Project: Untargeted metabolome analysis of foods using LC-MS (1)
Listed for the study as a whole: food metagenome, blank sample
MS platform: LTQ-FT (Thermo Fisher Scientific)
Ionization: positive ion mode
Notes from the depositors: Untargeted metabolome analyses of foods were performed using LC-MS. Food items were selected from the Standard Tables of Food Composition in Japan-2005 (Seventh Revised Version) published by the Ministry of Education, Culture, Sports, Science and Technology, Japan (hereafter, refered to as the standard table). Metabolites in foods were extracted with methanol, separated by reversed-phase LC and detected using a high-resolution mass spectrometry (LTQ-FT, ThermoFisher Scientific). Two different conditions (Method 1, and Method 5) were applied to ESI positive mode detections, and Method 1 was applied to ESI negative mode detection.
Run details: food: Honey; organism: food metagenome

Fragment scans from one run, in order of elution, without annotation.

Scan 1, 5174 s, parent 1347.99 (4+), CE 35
| m/z | rel. int. |
|---|---|
| 1833.427 | 10 |
| 1901.938 | 7 |
| 1908.747 | 10 |
| 1922.921 | 7 |
| 1923.620 | 7 |
| 1924.648 | 23 |
| 1937.395 | 8 |
| 1938.469 | 72 |
| 1940.082 | 50 |
| 1949.198 | 18 |
| 1961.010 | 10 |
| 1966.756 | 16 |
| 1967.783 | 24 |
| 1981.012 | 48 |
| 1984.626 | 44 |
| 1988.107 | 100 |
| 1995.618 | 18 |
| 1998.992 | 15 |

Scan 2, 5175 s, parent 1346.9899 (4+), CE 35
| m/z | rel. int. |
|---|---|
| 1898.345 | 12 |
| 1913.048 | 13 |
| 1918.266 | 65 |
| 1930.245 | 21 |
| 1942.671 | 21 |
| 1947.370 | 27 |
| 1957.427 | 100 |
| 1960.758 | 9 |
| 1964.119 | 79 |
| 1967.796 | 18 |
| 1969.390 | 9 |
| 1971.085 | 7 |
| 1972.535 | 20 |
| 1975.912 | 12 |
| 1984.916 | 27 |
| 1987.867 | 16 |
| 1992.177 | 17 |
| 1996.133 | 13 |

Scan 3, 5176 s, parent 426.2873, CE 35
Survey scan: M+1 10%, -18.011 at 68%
| m/z | rel. int. |
|---|---|
| 144.883 | 20 |
| 337.734 | 20 |
| 390.265 | 39 |
| 390.924 | 37 |
| 398.338 | 100 |
| 407.308 | 78 |
| 408.659 | 97 |

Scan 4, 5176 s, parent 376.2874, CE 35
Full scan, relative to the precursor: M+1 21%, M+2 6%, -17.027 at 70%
| m/z | rel. int. |
|---|---|
| 137.104 | 11 |
| 162.843 | 12 |
| 178.861 | 12 |
| 195.025 | 5 |
| 249.218 | 16 |
| 277.319 | 8 |
| 282.338 | 39 |
| 284.055 | 14 |
| 285.248 | 6 |
| 285.917 | 21 |
| 309.275 | 15 |
| 315.221 | 10 |
| 327.138 | 45 |
| 335.158 | 100 |
| 348.257 | 9 |
| 358.208 | 37 |
| 358.971 | 78 |
| 362.233 | 41 |

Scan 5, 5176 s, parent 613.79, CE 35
| m/z | rel. int. |
|---|---|
| 279.061 | 8 |
| 282.949 | 16 |
| 340.819 | 11 |
| 358.902 | 9 |
| 360.691 | 12 |
| 407.971 | 14 |
| 437.011 | 9 |
| 490.233 | 10 |
| 495.155 | 12 |
| 505.041 | 7 |
| 521.174 | 9 |
| 555.042 | 11 |
| 565.264 | 56 |
| 578.751 | 5 |
| 586.658 | 18 |
| 595.356 | 13 |
| 596.201 | 100 |
| 597.415 | 26 |

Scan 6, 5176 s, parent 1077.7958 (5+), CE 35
| m/z | rel. int. |
|---|---|
| 1324.545 | 7 |
| 1881.630 | 13 |
| 1882.847 | 100 |
| 1917.577 | 8 |
| 1928.760 | 9 |
| 1935.581 | 14 |
| 1938.748 | 9 |
| 1959.918 | 11 |
| 1962.564 | 10 |
| 1972.422 | 13 |
| 1982.474 | 24 |
| 1985.885 | 15 |
| 1990.613 | 13 |
| 1991.966 | 49 |
| 1993.587 | 8 |
| 1994.618 | 10 |
| 1995.393 | 7 |
| 1996.566 | 11 |

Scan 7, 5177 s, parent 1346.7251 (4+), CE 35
| m/z | rel. int. |
|---|---|
| 1868.955 | 4 |
| 1872.038 | 7 |
| 1886.338 | 76 |
| 1891.496 | 55 |
| 1894.553 | 14 |
| 1904.196 | 4 |
| 1912.145 | 9 |
| 1920.163 | 5 |
| 1926.220 | 19 |
| 1927.719 | 8 |
| 1951.617 | 100 |
| 1973.615 | 23 |
| 1981.788 | 7 |
| 1984.110 | 13 |
| 1984.789 | 17 |
| 1989.219 | 14 |
| 1993.063 | 4 |
| 1997.362 | 11 |

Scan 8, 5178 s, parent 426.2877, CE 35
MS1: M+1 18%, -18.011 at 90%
| m/z | rel. int. |
|---|---|
| 135.174 | 4 |
| 183.178 | 5 |
| 226.950 | 8 |
| 245.306 | 10 |
| 249.181 | 7 |
| 281.304 | 17 |
| 291.227 | 6 |
| 312.126 | 5 |
| 319.135 | 6 |
| 325.904 | 12 |
| 337.419 | 5 |
| 380.198 | 42 |
| 390.292 | 12 |
| 391.163 | 13 |
| 396.336 | 7 |
| 408.215 | 100 |
| 409.393 | 7 |
| 411.118 | 17 |

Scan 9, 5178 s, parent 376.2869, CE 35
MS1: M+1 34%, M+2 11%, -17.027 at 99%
| m/z | rel. int. |
|---|---|
| 161.179 | 3 |
| 180.880 | 6 |
| 208.219 | 3 |
| 225.026 | 5 |
| 227.063 | 15 |
| 270.705 | 3 |
| 289.191 | 3 |
| 303.961 | 4 |
| 305.139 | 16 |
| 323.168 | 11 |
| 328.327 | 4 |
| 335.250 | 15 |
| 338.280 | 9 |
| 341.206 | 100 |
| 346.299 | 10 |
| 351.799 | 5 |
| 359.298 | 9 |

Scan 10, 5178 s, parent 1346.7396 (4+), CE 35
| m/z | rel. int. |
|---|---|
| 1820.696 | 10 |
| 1835.414 | 8 |
| 1845.747 | 100 |
| 1871.960 | 5 |
| 1894.431 | 6 |
| 1921.484 | 30 |
| 1942.845 | 19 |
| 1946.958 | 6 |
| 1948.977 | 45 |
| 1954.568 | 8 |
| 1958.165 | 8 |
| 1959.438 | 8 |
| 1965.584 | 7 |
| 1974.237 | 18 |
| 1978.167 | 64 |
| 1979.451 | 4 |
| 1987.922 | 6 |
| 1997.340 | 7 |

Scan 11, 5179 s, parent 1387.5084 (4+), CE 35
| m/z | rel. int. |
|---|---|
| 1802.410 | 26 |
| 1825.334 | 19 |
| 1846.684 | 26 |
| 1887.002 | 33 |
| 1898.315 | 32 |
| 1899.913 | 30 |
| 1932.278 | 61 |
| 1942.095 | 28 |
| 1950.478 | 55 |
| 1957.894 | 19 |
| 1967.287 | 21 |
| 1973.847 | 87 |
| 1976.303 | 100 |
| 1979.108 | 33 |
| 1982.338 | 27 |
| 1987.818 | 22 |
| 1989.958 | 73 |
| 1998.182 | 38 |

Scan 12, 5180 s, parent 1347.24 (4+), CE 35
| m/z | rel. int. |
|---|---|
| 1793.180 | 4 |
| 1878.543 | 17 |
| 1894.520 | 3 |
| 1901.629 | 20 |
| 1937.424 | 4 |
| 1940.699 | 4 |
| 1952.106 | 100 |
| 1955.365 | 5 |
| 1959.466 | 5 |
| 1969.221 | 14 |
| 1973.510 | 5 |
| 1986.831 | 32 |
| 1987.728 | 5 |
| 1991.061 | 3 |
| 1994.017 | 7 |
| 1995.865 | 3 |
| 1998.094 | 5 |
| 1999.845 | 3 |

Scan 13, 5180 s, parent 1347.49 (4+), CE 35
| m/z | rel. int. |
|---|---|
| 1703.518 | 9 |
| 1815.731 | 10 |
| 1904.311 | 50 |
| 1917.672 | 20 |
| 1920.871 | 13 |
| 1938.896 | 42 |
| 1940.221 | 15 |
| 1946.226 | 24 |
| 1951.070 | 100 |
| 1958.508 | 10 |
| 1968.509 | 36 |
| 1978.736 | 11 |
| 1986.157 | 18 |
| 1987.512 | 20 |
| 1993.607 | 17 |
| 1994.646 | 11 |
| 1997.751 | 13 |
| 1999.815 | 17 |

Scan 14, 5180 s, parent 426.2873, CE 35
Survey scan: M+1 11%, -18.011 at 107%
| m/z | rel. int. |
|---|---|
| 135.045 | 13 |
| 220.916 | 19 |
| 262.767 | 13 |
| 266.154 | 6 |
| 272.319 | 7 |
| 280.999 | 5 |
| 281.810 | 9 |
| 324.315 | 9 |
| 339.411 | 9 |
| 357.294 | 8 |
| 358.821 | 7 |
| 364.085 | 6 |
| 367.145 | 5 |
| 370.211 | 15 |
| 381.125 | 6 |
| 395.170 | 23 |
| 408.222 | 100 |
| 409.131 | 14 |

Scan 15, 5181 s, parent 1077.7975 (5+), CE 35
| m/z | rel. int. |
|---|---|
| 1187.996 | 7 |
| 1864.905 | 5 |
| 1893.501 | 5 |
| 1918.149 | 6 |
| 1927.514 | 12 |
| 1929.165 | 7 |
| 1933.806 | 17 |
| 1941.226 | 6 |
| 1950.390 | 19 |
| 1955.625 | 7 |
| 1958.620 | 27 |
| 1960.779 | 4 |
| 1975.329 | 31 |
| 1977.591 | 11 |
| 1984.057 | 6 |
| 1996.306 | 83 |
| 1998.488 | 100 |
| 1999.330 | 6 |

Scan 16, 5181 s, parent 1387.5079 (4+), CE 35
| m/z | rel. int. |
|---|---|
| 1856.271 | 42 |
| 1885.974 | 4 |
| 1888.008 | 7 |
| 1918.337 | 3 |
| 1933.824 | 6 |
| 1943.198 | 6 |
| 1946.027 | 28 |
| 1947.339 | 4 |
| 1956.646 | 6 |
| 1961.050 | 19 |
| 1965.618 | 5 |
| 1968.019 | 100 |
| 1970.210 | 5 |
| 1986.632 | 4 |
| 1989.600 | 5 |
| 1991.883 | 9 |
| 1994.643 | 6 |
| 1997.554 | 16 |

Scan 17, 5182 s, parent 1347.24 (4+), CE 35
| m/z | rel. int. |
|---|---|
| 1832.030 | 11 |
| 1891.823 | 13 |
| 1896.587 | 61 |
| 1921.768 | 44 |
| 1940.615 | 11 |
| 1942.665 | 19 |
| 1950.697 | 9 |
| 1962.431 | 100 |
| 1965.183 | 25 |
| 1967.897 | 10 |
| 1969.283 | 13 |
| 1971.051 | 26 |
| 1971.747 | 14 |
| 1981.169 | 15 |
| 1982.644 | 37 |
| 1985.938 | 95 |
| 1989.591 | 95 |
| 1996.407 | 21 |

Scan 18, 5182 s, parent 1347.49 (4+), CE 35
| m/z | rel. int. |
|---|---|
| 1814.013 | 9 |
| 1879.489 | 22 |
| 1885.444 | 16 |
| 1906.883 | 3 |
| 1911.105 | 10 |
| 1926.402 | 6 |
| 1939.407 | 5 |
| 1965.471 | 12 |
| 1968.144 | 16 |
| 1969.505 | 8 |
| 1970.270 | 17 |
| 1981.224 | 30 |
| 1983.517 | 6 |
| 1986.857 | 20 |
| 1990.217 | 7 |
| 1990.896 | 8 |
| 1991.828 | 16 |
| 1996.955 | 100 |

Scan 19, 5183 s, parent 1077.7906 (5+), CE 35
| m/z | rel. int. |
|---|---|
| 1287.839 | 13 |
| 1828.897 | 29 |
| 1899.052 | 32 |
| 1901.384 | 13 |
| 1906.541 | 11 |
| 1924.241 | 12 |
| 1926.176 | 24 |
| 1928.122 | 72 |
| 1938.203 | 92 |
| 1939.982 | 21 |
| 1942.601 | 11 |
| 1950.905 | 59 |
| 1960.483 | 14 |
| 1967.180 | 100 |
| 1971.057 | 25 |
| 1985.448 | 52 |
| 1991.282 | 10 |
| 1998.313 | 26 |

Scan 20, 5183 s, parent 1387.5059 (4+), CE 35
| m/z | rel. int. |
|---|---|
| 1786.452 | 6 |
| 1817.109 | 36 |
| 1886.327 | 39 |
| 1906.138 | 100 |
| 1908.580 | 43 |
| 1917.326 | 6 |
| 1933.034 | 93 |
| 1957.720 | 19 |
| 1965.130 | 29 |
| 1972.387 | 7 |
| 1976.498 | 44 |
| 1981.173 | 9 |
| 1984.800 | 24 |
| 1988.330 | 37 |
| 1991.934 | 8 |
| 1995.283 | 60 |
| 1997.092 | 8 |
| 1998.685 | 30 |

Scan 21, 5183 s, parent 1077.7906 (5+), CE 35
| m/z | rel. int. |
|---|---|
| 1059.962 | 2 |
| 1865.256 | 15 |
| 1923.951 | 2 |
| 1930.331 | 2 |
| 1944.494 | 2 |
| 1955.509 | 12 |
| 1959.150 | 3 |
| 1963.007 | 8 |
| 1968.017 | 12 |
| 1974.195 | 3 |
| 1977.758 | 100 |
| 1979.317 | 20 |
| 1984.973 | 2 |
| 1985.885 | 4 |
| 1988.439 | 2 |
| 1989.155 | 5 |
| 1992.266 | 42 |

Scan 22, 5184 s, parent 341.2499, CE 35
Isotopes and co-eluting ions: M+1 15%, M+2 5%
| m/z | rel. int. |
|---|---|
| 135.156 | 2 |
| 156.961 | 2 |
| 187.070 | 2 |
| 245.188 | 2 |
| 247.252 | 8 |
| 323.348 | 100 |

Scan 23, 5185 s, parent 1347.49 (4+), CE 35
| m/z | rel. int. |
|---|---|
| 1847.847 | 36 |
| 1869.783 | 7 |
| 1909.833 | 16 |
| 1923.319 | 21 |
| 1926.866 | 7 |
| 1951.865 | 6 |
| 1953.213 | 7 |
| 1962.037 | 17 |
| 1964.505 | 21 |
| 1969.382 | 9 |
| 1983.512 | 30 |
| 1984.356 | 18 |
| 1985.464 | 43 |
| 1989.041 | 16 |
| 1991.597 | 100 |
| 1995.443 | 9 |
| 1996.849 | 18 |
| 1999.617 | 9 |

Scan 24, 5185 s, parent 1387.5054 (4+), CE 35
| m/z | rel. int. |
|---|---|
| 1915.946 | 6 |
| 1930.183 | 6 |
| 1932.584 | 19 |
| 1947.370 | 10 |
| 1952.838 | 100 |
| 1953.468 | 8 |
| 1958.356 | 8 |
| 1963.167 | 29 |
| 1964.447 | 23 |
| 1965.602 | 6 |
| 1973.133 | 11 |
| 1981.374 | 8 |
| 1982.852 | 6 |
| 1987.434 | 6 |
| 1991.233 | 14 |
| 1995.188 | 13 |
| 1996.862 | 16 |
| 1998.259 | 7 |

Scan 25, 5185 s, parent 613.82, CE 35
| m/z | rel. int. |
|---|---|
| 309.172 | 62 |
| 357.207 | 20 |
| 407.180 | 18 |
| 420.714 | 34 |
| 427.349 | 40 |
| 469.463 | 29 |
| 493.271 | 43 |
| 513.618 | 42 |
| 523.760 | 57 |
| 549.715 | 53 |
| 552.439 | 28 |
| 567.471 | 56 |
| 569.313 | 47 |
| 571.547 | 34 |
| 572.314 | 21 |
| 586.570 | 33 |
| 595.137 | 78 |
| 596.283 | 100 |

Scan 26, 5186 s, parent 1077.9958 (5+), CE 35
| m/z | rel. int. |
|---|---|
| 1060.187 | 11 |
| 1192.726 | 7 |
| 1283.590 | 7 |
| 1288.225 | 10 |
| 1918.105 | 7 |
| 1923.797 | 57 |
| 1929.877 | 9 |
| 1953.117 | 8 |
| 1954.096 | 100 |
| 1959.689 | 17 |
| 1969.430 | 27 |
| 1971.575 | 20 |
| 1978.107 | 24 |
| 1982.033 | 16 |
| 1983.954 | 7 |
| 1987.361 | 49 |
| 1989.698 | 11 |
| 1996.892 | 30 |

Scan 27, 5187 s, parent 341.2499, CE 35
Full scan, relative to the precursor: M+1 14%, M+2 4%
| m/z | rel. int. |
|---|---|
| 135.109 | 3 |
| 157.099 | 3 |
| 183.064 | 3 |
| 187.057 | 3 |
| 245.209 | 3 |
| 299.194 | 3 |
| 305.382 | 6 |
| 323.306 | 100 |

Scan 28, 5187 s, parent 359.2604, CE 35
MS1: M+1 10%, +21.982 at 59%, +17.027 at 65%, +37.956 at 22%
| m/z | rel. int. |
|---|---|
| 187.080 | 2 |
| 247.202 | 4 |
| 251.282 | 22 |
| 265.277 | 11 |
| 315.240 | 2 |
| 323.298 | 6 |
| 341.243 | 100 |

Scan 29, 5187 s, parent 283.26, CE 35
| m/z | rel. int. |
|---|---|
| 94.981 | 6 |
| 96.973 | 5 |
| 100.976 | 4 |
| 109.007 | 6 |
| 114.994 | 7 |
| 135.129 | 12 |
| 149.089 | 20 |
| 162.983 | 4 |
| 164.978 | 9 |
| 193.012 | 4 |
| 208.933 | 4 |
| 219.235 | 5 |
| 225.286 | 16 |
| 229.127 | 6 |
| 238.976 | 5 |
| 247.258 | 37 |
| 265.153 | 100 |
| 274.256 | 9 |

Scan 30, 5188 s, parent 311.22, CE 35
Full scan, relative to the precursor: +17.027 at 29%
| m/z | rel. int. |
|---|---|
| 125.109 | 16 |
| 156.935 | 4 |
| 184.925 | 6 |
| 207.164 | 11 |
| 211.074 | 4 |
| 220.908 | 11 |
| 225.059 | 16 |
| 249.072 | 5 |
| 253.204 | 16 |
| 267.108 | 14 |
| 293.257 | 100 |
| 293.961 | 10 |

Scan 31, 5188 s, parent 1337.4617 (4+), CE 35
| m/z | rel. int. |
|---|---|
| 1832.096 | 23 |
| 1858.194 | 13 |
| 1869.864 | 6 |
| 1906.982 | 6 |
| 1922.978 | 31 |
| 1941.089 | 7 |
| 1942.305 | 7 |
| 1965.357 | 6 |
| 1971.740 | 7 |
| 1973.930 | 26 |
| 1982.337 | 9 |
| 1985.721 | 45 |
| 1986.660 | 16 |
| 1987.911 | 100 |
| 1990.454 | 6 |
| 1996.124 | 15 |
| 1997.221 | 47 |
| 1999.716 | 7 |

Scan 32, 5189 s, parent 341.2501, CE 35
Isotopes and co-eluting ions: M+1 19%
| m/z | rel. int. |
|---|---|
| 121.040 | 3 |
| 245.215 | 3 |
| 247.202 | 4 |
| 295.261 | 2 |
| 299.152 | 3 |
| 305.294 | 3 |
| 323.280 | 100 |

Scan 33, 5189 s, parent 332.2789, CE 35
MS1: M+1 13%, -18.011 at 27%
| m/z | rel. int. |
|---|---|
| 134.981 | 12 |
| 141.067 | 12 |
| 145.167 | 12 |
| 202.991 | 8 |
| 215.226 | 10 |
| 226.887 | 11 |
| 238.980 | 16 |
| 253.288 | 24 |
| 273.167 | 22 |
| 279.273 | 100 |
| 283.127 | 8 |
| 291.004 | 16 |
| 296.207 | 54 |
| 296.977 | 12 |
| 301.206 | 35 |
| 314.219 | 69 |
| 315.161 | 34 |
| 317.237 | 23 |

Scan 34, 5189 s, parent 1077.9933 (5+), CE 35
| m/z | rel. int. |
|---|---|
| 1874.605 | 9 |
| 1880.322 | 28 |
| 1919.395 | 8 |
| 1943.398 | 37 |
| 1950.603 | 30 |
| 1953.708 | 49 |
| 1958.518 | 13 |
| 1960.751 | 30 |
| 1964.986 | 100 |
| 1965.920 | 27 |
| 1968.616 | 14 |
| 1969.785 | 26 |
| 1972.340 | 60 |
| 1978.916 | 7 |
| 1982.303 | 8 |
| 1983.964 | 7 |
| 1992.214 | 35 |
| 1996.066 | 8 |

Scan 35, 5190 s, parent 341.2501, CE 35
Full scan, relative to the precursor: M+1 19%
| m/z | rel. int. |
|---|---|
| 151.035 | 3 |
| 289.144 | 3 |
| 294.000 | 4 |
| 297.884 | 3 |
| 307.239 | 8 |
| 325.212 | 100 |

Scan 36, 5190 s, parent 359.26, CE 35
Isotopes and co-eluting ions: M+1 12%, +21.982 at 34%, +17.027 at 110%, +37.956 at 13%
| m/z | rel. int. |
|---|---|
| 143.190 | 4 |
| 153.148 | 4 |
| 183.227 | 3 |
| 191.074 | 7 |
| 195.153 | 3 |
| 219.030 | 5 |
| 251.216 | 34 |
| 265.200 | 7 |
| 310.069 | 3 |
| 314.752 | 2 |
| 323.317 | 9 |
| 326.968 | 2 |
| 341.268 | 100 |
| 341.893 | 3 |
| 344.099 | 3 |

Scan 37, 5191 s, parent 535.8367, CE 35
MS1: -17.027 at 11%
| m/z | rel. int. |
|---|---|
| 232.244 | 27 |
| 291.060 | 32 |
| 302.057 | 16 |
| 312.813 | 18 |
| 324.977 | 25 |
| 377.020 | 15 |
| 415.434 | 13 |
| 419.376 | 15 |
| 422.470 | 18 |
| 457.083 | 18 |
| 461.361 | 13 |
| 463.445 | 31 |
| 481.577 | 16 |
| 486.924 | 27 |
| 490.238 | 22 |
| 499.965 | 22 |
| 517.192 | 100 |
| 518.263 | 40 |

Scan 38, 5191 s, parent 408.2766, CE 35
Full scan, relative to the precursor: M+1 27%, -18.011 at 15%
| m/z | rel. int. |
|---|---|
| 166.939 | 18 |
| 191.248 | 18 |
| 223.276 | 100 |
| 247.815 | 11 |
| 265.248 | 17 |
| 271.212 | 26 |
| 351.213 | 52 |
| 355.213 | 33 |
| 359.369 | 37 |
| 372.363 | 22 |
| 390.197 | 36 |
| 406.160 | 13 |

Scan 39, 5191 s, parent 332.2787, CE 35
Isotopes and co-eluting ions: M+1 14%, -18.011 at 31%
| m/z | rel. int. |
|---|---|
| 151.928 | 22 |
| 154.957 | 17 |
| 159.129 | 13 |
| 181.173 | 18 |
| 199.123 | 12 |
| 218.983 | 50 |
| 269.257 | 63 |
| 279.309 | 58 |
| 283.139 | 39 |
| 296.210 | 12 |
| 304.135 | 43 |
| 314.150 | 100 |
| 317.876 | 57 |

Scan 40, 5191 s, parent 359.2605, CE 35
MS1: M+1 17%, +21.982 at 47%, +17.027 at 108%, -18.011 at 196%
| m/z | rel. int. |
|---|---|
| 196.055 | 3 |
| 207.908 | 4 |
| 247.037 | 3 |
| 251.143 | 19 |
| 251.886 | 3 |
| 265.257 | 12 |
| 341.293 | 100 |

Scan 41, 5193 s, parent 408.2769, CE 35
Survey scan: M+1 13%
| m/z | rel. int. |
|---|---|
| 202.848 | 11 |
| 214.950 | 29 |
| 257.194 | 6 |
| 273.057 | 27 |
| 275.141 | 8 |
| 347.364 | 19 |
| 348.306 | 35 |
| 351.974 | 20 |
| 357.031 | 11 |
| 373.359 | 63 |
| 390.021 | 100 |
| 390.660 | 96 |

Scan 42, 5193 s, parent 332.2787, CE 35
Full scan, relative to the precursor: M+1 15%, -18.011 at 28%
| m/z | rel. int. |
|---|---|
| 111.134 | 11 |
| 136.983 | 8 |
| 148.914 | 7 |
| 152.920 | 7 |
| 183.197 | 11 |
| 193.144 | 14 |
| 194.916 | 12 |
| 201.143 | 23 |
| 240.203 | 17 |
| 247.955 | 10 |
| 254.873 | 11 |
| 278.310 | 10 |
| 279.313 | 60 |
| 283.102 | 12 |
| 296.993 | 19 |
| 301.151 | 49 |
| 314.253 | 100 |
| 315.112 | 81 |

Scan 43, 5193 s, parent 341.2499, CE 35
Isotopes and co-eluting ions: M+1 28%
| m/z | rel. int. |
|---|---|
| 108.979 | 5 |
| 116.968 | 4 |
| 165.183 | 3 |
| 185.101 | 4 |
| 207.028 | 4 |
| 289.198 | 9 |
| 297.098 | 5 |
| 301.261 | 4 |
| 307.307 | 5 |
| 311.067 | 3 |
| 312.198 | 3 |
| 325.275 | 100 |

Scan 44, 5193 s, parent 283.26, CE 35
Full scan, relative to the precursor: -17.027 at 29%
| m/z | rel. int. |
|---|---|
| 94.957 | 8 |
| 96.893 | 8 |
| 101.015 | 7 |
| 106.971 | 9 |
| 109.107 | 6 |
| 134.959 | 8 |
| 136.979 | 6 |
| 149.154 | 10 |
| 163.179 | 6 |
| 165.055 | 6 |
| 168.974 | 6 |
| 182.993 | 6 |
| 211.141 | 6 |
| 237.154 | 13 |
| 247.291 | 56 |
| 254.980 | 9 |
| 265.205 | 100 |
| 273.907 | 18 |

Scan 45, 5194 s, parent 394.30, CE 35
| m/z | rel. int. |
|---|---|
| 126.988 | 14 |
| 136.857 | 8 |
| 197.138 | 7 |
| 216.961 | 9 |
| 229.196 | 7 |
| 240.219 | 7 |
| 269.023 | 8 |
| 272.823 | 9 |
| 297.373 | 36 |
| 327.094 | 7 |
| 341.297 | 100 |
| 352.133 | 9 |
| 353.331 | 14 |
| 358.239 | 34 |
| 359.306 | 28 |
| 376.084 | 72 |
| 377.274 | 18 |
| 388.418 | 20 |

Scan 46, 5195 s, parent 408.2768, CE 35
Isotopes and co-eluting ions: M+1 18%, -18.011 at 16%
| m/z | rel. int. |
|---|---|
| 168.967 | 8 |
| 180.971 | 6 |
| 214.877 | 9 |
| 228.823 | 7 |
| 266.241 | 8 |
| 325.044 | 10 |
| 337.063 | 11 |
| 341.392 | 35 |
| 343.182 | 8 |
| 349.313 | 10 |
| 355.337 | 19 |
| 357.090 | 8 |
| 359.146 | 14 |
| 373.219 | 30 |
| 381.231 | 13 |
| 389.663 | 9 |
| 390.267 | 100 |
| 391.330 | 25 |

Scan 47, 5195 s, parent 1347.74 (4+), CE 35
| m/z | rel. int. |
|---|---|
| 1803.060 | 14 |
| 1880.528 | 27 |
| 1886.386 | 16 |
| 1912.082 | 100 |
| 1918.227 | 17 |
| 1932.356 | 15 |
| 1937.979 | 14 |
| 1942.752 | 13 |
| 1952.204 | 24 |
| 1959.378 | 15 |
| 1970.525 | 17 |
| 1971.943 | 50 |
| 1978.838 | 82 |
| 1986.855 | 33 |
| 1990.136 | 31 |
| 1995.716 | 29 |
| 1996.318 | 33 |
| 1999.736 | 20 |

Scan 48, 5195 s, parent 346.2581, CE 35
| m/z | rel. int. |
|---|---|
| 108.990 | 63 |
| 145.059 | 15 |
| 163.202 | 18 |
| 179.140 | 26 |
| 197.228 | 43 |
| 211.143 | 61 |
| 224.978 | 28 |
| 255.939 | 33 |
| 261.087 | 19 |
| 279.303 | 97 |
| 281.149 | 20 |
| 293.234 | 66 |
| 305.925 | 56 |
| 310.143 | 38 |
| 311.102 | 43 |
| 315.063 | 17 |
| 324.133 | 61 |
| 329.369 | 100 |

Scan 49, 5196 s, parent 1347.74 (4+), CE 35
| m/z | rel. int. |
|---|---|
| 1845.785 | 15 |
| 1859.340 | 3 |
| 1867.617 | 6 |
| 1913.022 | 3 |
| 1932.552 | 36 |
| 1939.653 | 5 |
| 1945.876 | 13 |
| 1950.446 | 6 |
| 1955.827 | 14 |
| 1962.042 | 4 |
| 1965.096 | 100 |
| 1979.282 | 6 |
| 1981.295 | 12 |
| 1982.676 | 11 |
| 1984.204 | 18 |
| 1988.252 | 4 |
| 1990.737 | 8 |
| 1997.357 | 8 |

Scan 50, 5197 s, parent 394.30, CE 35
| m/z | rel. int. |
|---|---|
| 156.801 | 7 |
| 184.877 | 7 |
| 193.078 | 8 |
| 213.046 | 12 |
| 226.233 | 20 |
| 227.208 | 11 |
| 239.896 | 10 |
| 270.026 | 6 |
| 294.337 | 24 |
| 300.143 | 10 |
| 319.660 | 6 |
| 338.301 | 52 |
| 345.180 | 21 |
| 347.295 | 26 |
| 353.042 | 40 |
| 375.989 | 18 |
| 377.193 | 100 |

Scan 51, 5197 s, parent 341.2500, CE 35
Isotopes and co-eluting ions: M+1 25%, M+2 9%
| m/z | rel. int. |
|---|---|
| 174.929 | 2 |
| 247.223 | 4 |
| 289.306 | 2 |
| 294.335 | 2 |
| 307.239 | 6 |
| 325.320 | 100 |

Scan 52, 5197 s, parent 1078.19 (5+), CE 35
| m/z | rel. int. |
|---|---|
| 1829.470 | 9 |
| 1880.955 | 6 |
| 1906.059 | 5 |
| 1916.047 | 9 |
| 1919.874 | 14 |
| 1921.839 | 18 |
| 1929.925 | 11 |
| 1931.721 | 39 |
| 1935.756 | 45 |
| 1945.919 | 16 |
| 1959.100 | 100 |
| 1964.232 | 18 |
| 1980.322 | 5 |
| 1983.425 | 88 |
| 1986.869 | 5 |
| 1987.684 | 7 |
| 1989.611 | 21 |
| 1994.660 | 7 |

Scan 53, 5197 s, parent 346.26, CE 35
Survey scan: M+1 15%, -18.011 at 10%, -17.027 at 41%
| m/z | rel. int. |
|---|---|
| 150.990 | 11 |
| 162.885 | 12 |
| 167.104 | 8 |
| 168.970 | 19 |
| 178.858 | 11 |
| 183.072 | 15 |
| 185.002 | 9 |
| 195.207 | 16 |
| 196.978 | 14 |
| 235.218 | 14 |
| 250.199 | 10 |
| 251.206 | 18 |
| 253.004 | 13 |
| 279.285 | 66 |
| 305.273 | 8 |
| 328.273 | 100 |
| 329.142 | 57 |
| 337.060 | 10 |

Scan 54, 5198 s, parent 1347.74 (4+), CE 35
| m/z | rel. int. |
|---|---|
| 1893.995 | 19 |
| 1910.917 | 89 |
| 1939.924 | 52 |
| 1948.627 | 20 |
| 1954.538 | 59 |
| 1968.269 | 43 |
| 1970.764 | 100 |
| 1974.694 | 61 |
| 1977.176 | 49 |
| 1979.755 | 19 |
| 1982.171 | 30 |
| 1983.661 | 27 |
| 1985.756 | 46 |
| 1987.473 | 38 |
| 1988.669 | 65 |
| 1993.839 | 56 |
| 1994.585 | 89 |
| 1999.311 | 19 |

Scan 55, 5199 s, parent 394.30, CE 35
| m/z | rel. int. |
|---|---|
| 171.124 | 8 |
| 173.915 | 22 |
| 235.175 | 12 |
| 239.196 | 21 |
| 254.090 | 6 |
| 257.082 | 14 |
| 275.894 | 15 |
| 284.234 | 19 |
| 304.701 | 39 |
| 307.238 | 8 |
| 341.385 | 22 |
| 345.227 | 9 |
| 350.380 | 6 |
| 352.809 | 11 |
| 358.996 | 7 |
| 376.298 | 100 |
| 377.210 | 22 |

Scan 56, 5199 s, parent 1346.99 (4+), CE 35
| m/z | rel. int. |
|---|---|
| 1913.798 | 31 |
| 1943.777 | 26 |
| 1945.153 | 32 |
| 1956.062 | 43 |
| 1957.864 | 20 |
| 1962.835 | 24 |
| 1967.485 | 19 |
| 1970.063 | 100 |
| 1972.873 | 37 |
| 1974.717 | 16 |
| 1976.414 | 35 |
| 1977.357 | 52 |
| 1986.384 | 13 |
| 1988.873 | 17 |
| 1992.333 | 64 |
| 1993.929 | 17 |
| 1995.022 | 14 |
| 1999.007 | 48 |

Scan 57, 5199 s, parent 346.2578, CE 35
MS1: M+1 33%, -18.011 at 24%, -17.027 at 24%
| m/z | rel. int. |
|---|---|
| 123.095 | 12 |
| 150.980 | 12 |
| 159.139 | 9 |
| 169.098 | 10 |
| 183.209 | 18 |
| 209.145 | 11 |
| 239.184 | 11 |
| 251.216 | 17 |
| 253.100 | 14 |
| 257.227 | 18 |
| 269.298 | 12 |
| 275.164 | 13 |
| 293.166 | 35 |
| 297.138 | 19 |
| 310.376 | 19 |
| 315.072 | 10 |
| 328.139 | 100 |
| 329.009 | 53 |

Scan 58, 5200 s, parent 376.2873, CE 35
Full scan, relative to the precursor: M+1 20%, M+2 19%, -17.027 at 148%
| m/z | rel. int. |
|---|---|
| 165.123 | 5 |
| 185.022 | 4 |
| 236.154 | 7 |
| 243.979 | 5 |
| 249.311 | 7 |
| 252.972 | 5 |
| 284.117 | 8 |
| 295.267 | 5 |
| 313.268 | 9 |
| 327.013 | 36 |
| 332.321 | 8 |
| 334.776 | 12 |
| 341.090 | 100 |
| 342.319 | 8 |
| 345.337 | 6 |
| 348.255 | 7 |
| 358.359 | 75 |
| 359.195 | 55 |

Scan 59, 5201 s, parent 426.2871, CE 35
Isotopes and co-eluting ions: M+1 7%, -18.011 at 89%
| m/z | rel. int. |
|---|---|
| 132.887 | 17 |
| 186.179 | 8 |
| 188.998 | 9 |
| 217.134 | 9 |
| 229.217 | 19 |
| 281.303 | 11 |
| 336.042 | 37 |
| 355.100 | 7 |
| 357.269 | 16 |
| 380.316 | 31 |
| 382.153 | 7 |
| 385.301 | 11 |
| 389.978 | 11 |
| 391.034 | 8 |
| 392.279 | 10 |
| 408.269 | 100 |
| 409.312 | 32 |
| 411.292 | 18 |

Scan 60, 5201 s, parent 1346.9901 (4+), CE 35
| m/z | rel. int. |
|---|---|
| 1777.058 | 11 |
| 1855.950 | 5 |
| 1914.352 | 20 |
| 1922.343 | 23 |
| 1927.746 | 11 |
| 1932.548 | 100 |
| 1935.406 | 8 |
| 1942.688 | 5 |
| 1946.276 | 5 |
| 1953.245 | 22 |
| 1961.186 | 15 |
| 1973.130 | 5 |
| 1974.307 | 59 |
| 1976.106 | 4 |
| 1989.507 | 5 |
| 1994.034 | 20 |
| 1996.781 | 12 |
| 1997.887 | 5 |

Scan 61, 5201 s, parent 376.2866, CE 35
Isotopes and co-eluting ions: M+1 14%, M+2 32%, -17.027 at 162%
| m/z | rel. int. |
|---|---|
| 125.000 | 3 |
| 166.944 | 5 |
| 200.797 | 8 |
| 224.911 | 10 |
| 277.333 | 5 |
| 280.331 | 4 |
| 281.235 | 12 |
| 291.973 | 2 |
| 309.011 | 5 |
| 313.141 | 10 |
| 327.138 | 3 |
| 335.083 | 6 |
| 339.977 | 5 |
| 341.241 | 100 |
| 344.816 | 5 |
| 358.739 | 24 |
| 359.416 | 5 |

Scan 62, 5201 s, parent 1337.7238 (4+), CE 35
| m/z | rel. int. |
|---|---|
| 1812.752 | 13 |
| 1876.719 | 29 |
| 1908.147 | 2 |
| 1952.236 | 2 |
| 1964.578 | 2 |
| 1966.160 | 8 |
| 1975.397 | 18 |
| 1979.820 | 8 |
| 1996.868 | 100 |

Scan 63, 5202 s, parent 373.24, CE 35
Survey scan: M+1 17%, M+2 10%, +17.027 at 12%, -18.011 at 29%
| m/z | rel. int. |
|---|---|
| 120.871 | 3 |
| 147.128 | 8 |
| 172.921 | 6 |
| 177.144 | 3 |
| 187.048 | 4 |
| 211.149 | 10 |
| 231.238 | 7 |
| 253.126 | 3 |
| 265.148 | 15 |
| 274.181 | 3 |
| 279.212 | 17 |
| 281.339 | 10 |
| 285.072 | 3 |
| 313.122 | 3 |
| 327.220 | 6 |
| 329.218 | 4 |
| 355.135 | 100 |
| 364.185 | 11 |

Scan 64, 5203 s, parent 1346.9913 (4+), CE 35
| m/z | rel. int. |
|---|---|
| 1835.248 | 100 |
| 1853.160 | 19 |
| 1872.929 | 10 |
| 1893.214 | 19 |
| 1899.621 | 83 |
| 1918.993 | 7 |
| 1924.195 | 9 |
| 1927.443 | 8 |
| 1941.781 | 9 |
| 1945.486 | 16 |
| 1946.673 | 10 |
| 1950.617 | 14 |
| 1955.175 | 27 |
| 1957.949 | 16 |
| 1965.060 | 10 |
| 1970.543 | 46 |
| 1986.379 | 51 |
| 1997.988 | 31 |

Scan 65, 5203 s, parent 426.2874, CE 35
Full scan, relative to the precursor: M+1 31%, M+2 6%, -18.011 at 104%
| m/z | rel. int. |
|---|---|
| 172.989 | 7 |
| 179.077 | 9 |
| 230.224 | 7 |
| 232.792 | 8 |
| 251.918 | 7 |
| 261.187 | 12 |
| 262.009 | 12 |
| 264.183 | 12 |
| 265.106 | 9 |
| 267.863 | 9 |
| 281.327 | 8 |
| 312.214 | 10 |
| 337.013 | 7 |
| 353.287 | 6 |
| 377.369 | 7 |
| 385.217 | 43 |
| 408.178 | 100 |
| 409.340 | 15 |

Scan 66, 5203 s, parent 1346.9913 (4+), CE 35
| m/z | rel. int. |
|---|---|
| 1916.746 | 3 |
| 1926.944 | 8 |
| 1927.652 | 4 |
| 1936.245 | 3 |
| 1938.224 | 5 |
| 1940.999 | 31 |
| 1950.113 | 5 |
| 1967.311 | 4 |
| 1978.347 | 100 |
| 1979.339 | 4 |
| 1980.534 | 48 |
| 1981.537 | 7 |
| 1984.261 | 5 |
| 1985.323 | 4 |
| 1988.658 | 8 |
| 1994.903 | 14 |
| 1997.364 | 21 |
| 1998.579 | 9 |

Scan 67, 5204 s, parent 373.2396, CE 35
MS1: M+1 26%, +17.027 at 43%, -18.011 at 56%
| m/z | rel. int. |
|---|---|
| 169.166 | 5 |
| 172.984 | 9 |
| 197.134 | 6 |
| 211.003 | 5 |
| 229.230 | 5 |
| 239.262 | 5 |
| 243.058 | 4 |
| 251.275 | 5 |
| 265.142 | 12 |
| 279.342 | 7 |
| 281.191 | 10 |
| 282.726 | 8 |
| 311.344 | 7 |
| 323.277 | 5 |
| 327.364 | 4 |
| 337.115 | 4 |
| 355.244 | 100 |
| 363.829 | 4 |

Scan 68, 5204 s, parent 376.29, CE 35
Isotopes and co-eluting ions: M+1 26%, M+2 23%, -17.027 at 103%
| m/z | rel. int. |
|---|---|
| 149.084 | 11 |
| 156.850 | 6 |
| 184.925 | 8 |
| 203.149 | 7 |
| 222.086 | 7 |
| 253.205 | 9 |
| 255.044 | 13 |
| 287.000 | 9 |
| 313.363 | 13 |
| 326.851 | 13 |
| 330.106 | 6 |
| 340.420 | 14 |
| 341.321 | 100 |
| 345.108 | 23 |
| 348.118 | 8 |
| 357.798 | 34 |
| 359.213 | 53 |
| 367.445 | 10 |

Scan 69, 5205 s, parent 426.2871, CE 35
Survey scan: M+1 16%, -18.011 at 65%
| m/z | rel. int. |
|---|---|
| 133.139 | 5 |
| 172.862 | 5 |
| 215.139 | 9 |
| 216.057 | 6 |
| 263.113 | 8 |
| 265.049 | 5 |
| 281.352 | 17 |
| 285.070 | 8 |
| 301.224 | 5 |
| 305.140 | 5 |
| 319.840 | 6 |
| 331.755 | 7 |
| 339.290 | 6 |
| 367.375 | 6 |
| 390.407 | 9 |
| 391.175 | 8 |
| 408.134 | 100 |
| 411.211 | 13 |

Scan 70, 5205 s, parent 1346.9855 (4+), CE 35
| m/z | rel. int. |
|---|---|
| 1833.153 | 9 |
| 1854.742 | 18 |
| 1873.808 | 22 |
| 1907.977 | 11 |
| 1914.099 | 9 |
| 1936.020 | 64 |
| 1941.011 | 5 |
| 1955.663 | 16 |
| 1969.098 | 15 |
| 1971.421 | 81 |
| 1979.611 | 9 |
| 1987.853 | 35 |
| 1991.659 | 21 |
| 1993.221 | 41 |
| 1994.199 | 24 |
| 1995.298 | 11 |
| 1996.751 | 100 |
| 1998.835 | 28 |

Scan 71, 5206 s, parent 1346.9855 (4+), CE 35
| m/z | rel. int. |
|---|---|
| 1736.421 | 10 |
| 1854.773 | 49 |
| 1862.573 | 12 |
| 1894.507 | 29 |
| 1902.708 | 18 |
| 1919.217 | 19 |
| 1921.351 | 48 |
| 1925.117 | 100 |
| 1930.573 | 9 |
| 1945.689 | 24 |
| 1947.504 | 22 |
| 1952.909 | 14 |
| 1961.991 | 10 |
| 1967.080 | 17 |
| 1967.976 | 10 |
| 1982.700 | 33 |
| 1989.642 | 12 |
| 1999.784 | 30 |

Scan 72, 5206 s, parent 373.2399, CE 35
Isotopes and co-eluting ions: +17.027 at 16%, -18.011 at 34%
| m/z | rel. int. |
|---|---|
| 130.989 | 6 |
| 144.888 | 4 |
| 166.895 | 6 |
| 172.787 | 3 |
| 185.013 | 3 |
| 199.904 | 5 |
| 211.167 | 3 |
| 228.118 | 6 |
| 243.165 | 8 |
| 265.301 | 41 |
| 267.334 | 6 |
| 273.255 | 4 |
| 279.330 | 20 |
| 281.204 | 27 |
| 327.093 | 10 |
| 337.251 | 9 |
| 342.325 | 3 |
| 355.392 | 100 |

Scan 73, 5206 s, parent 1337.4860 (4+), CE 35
| m/z | rel. int. |
|---|---|
| 1881.214 | 68 |
| 1898.088 | 11 |
| 1916.868 | 34 |
| 1925.643 | 22 |
| 1929.563 | 14 |
| 1930.624 | 10 |
| 1933.251 | 28 |
| 1939.524 | 100 |
| 1944.185 | 11 |
| 1961.425 | 9 |
| 1965.533 | 48 |
| 1966.829 | 14 |
| 1972.325 | 28 |
| 1986.606 | 18 |
| 1990.533 | 15 |
| 1994.960 | 18 |
| 1995.701 | 15 |
| 1997.550 | 21 |

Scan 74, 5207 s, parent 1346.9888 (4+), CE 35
| m/z | rel. int. |
|---|---|
| 1937.927 | 9 |
| 1948.296 | 100 |
| 1950.429 | 39 |
| 1957.323 | 9 |
| 1959.501 | 9 |
| 1963.899 | 9 |
| 1964.503 | 67 |
| 1975.353 | 10 |
| 1979.347 | 13 |
| 1985.640 | 9 |
| 1987.503 | 11 |
| 1988.521 | 52 |
| 1989.540 | 32 |
| 1990.581 | 17 |
| 1991.541 | 10 |
| 1993.004 | 22 |
| 1997.261 | 11 |
| 1999.250 | 26 |
